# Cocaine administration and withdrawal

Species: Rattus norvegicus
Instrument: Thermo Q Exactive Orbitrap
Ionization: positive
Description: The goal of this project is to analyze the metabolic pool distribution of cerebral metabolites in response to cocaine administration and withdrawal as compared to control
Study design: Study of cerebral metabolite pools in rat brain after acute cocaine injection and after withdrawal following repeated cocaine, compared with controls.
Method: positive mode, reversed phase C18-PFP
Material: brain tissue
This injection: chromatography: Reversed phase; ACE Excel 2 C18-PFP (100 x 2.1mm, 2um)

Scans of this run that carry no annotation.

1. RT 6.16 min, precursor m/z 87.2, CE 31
55.1;100
57.1;8
69.1;58

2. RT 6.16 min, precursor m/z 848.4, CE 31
549.5;100
551.5;8
575.4;70
577.5;43
603.5;19
831.0;4
831.7;13

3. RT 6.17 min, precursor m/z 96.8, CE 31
55.1;100
67.3;27
69.2;50
79.0;20

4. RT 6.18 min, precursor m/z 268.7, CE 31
109.1;5
157.0;5
165.0;5
166.1;5
182.1;7
185.1;8
191.1;8
193.1;7
195.0;7
197.0;10
199.2;10
206.0;5
209.2;13
211.1;12
212.9;5
219.2;8
221.9;44
223.0;100
224.0;25
224.9;66
225.9;18
233.2;8
235.0;7
236.0;57
237.0;74
238.1;16
238.9;14
240.0;16
241.0;38
242.9;5
250.0;50
251.1;72
252.2;9
253.1;6
254.0;6
255.0;5

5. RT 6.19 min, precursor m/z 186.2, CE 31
71.0;2
97.2;3
110.1;37
111.2;7
123.2;25
125.1;4
126.2;6
127.2;2
135.1;3
139.2;10
140.2;5
141.0;6
142.1;6
143.0;10
145.1;2
149.2;6
150.4;5
151.2;11
153.1;14
154.1;14
155.1;5
157.2;5
158.1;5
159.1;2
167.1;38
168.2;31
169.0;100
170.1;2
171.0;2

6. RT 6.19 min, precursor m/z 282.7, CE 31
134.1;5
171.1;5
174.2;5
177.2;10
197.0;8
207.1;5
209.1;9
211.1;7
218.6;5
219.2;5
220.1;9
222.1;7
223.1;21
225.1;8
233.2;6
236.1;11
237.0;37
238.1;13
239.0;23
240.2;7
241.0;5
245.9;6
247.2;22
249.3;9
250.1;53
251.1;73
252.1;8
253.0;9
254.0;12
255.1;26
264.2;30
265.1;100
266.2;21
267.2;8
267.9;7
268.9;6

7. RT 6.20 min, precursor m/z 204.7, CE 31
126.0;3
149.1;3
154.2;2
158.0;4
159.0;11
160.1;11
161.0;100
162.1;3
168.5;2
169.2;5
170.1;6
171.9;16
173.0;8
175.0;4
176.2;4
177.1;4
179.0;21
186.1;30
187.0;47
205.1;2

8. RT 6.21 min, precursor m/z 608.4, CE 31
559.5;13
589.3;4
590.5;26
591.2;100

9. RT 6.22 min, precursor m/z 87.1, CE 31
55.1;100
57.2;9
69.1;65
87.2;3

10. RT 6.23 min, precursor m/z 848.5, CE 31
549.5;100
551.5;8
575.5;78
577.5;49
603.5;18
831.0;3
831.7;18

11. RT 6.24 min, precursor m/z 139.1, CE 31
107.1;68
121.0;100
125.0;12
139.1;13

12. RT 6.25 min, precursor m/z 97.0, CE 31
55.1;100
68.6;14
69.2;77
79.2;80
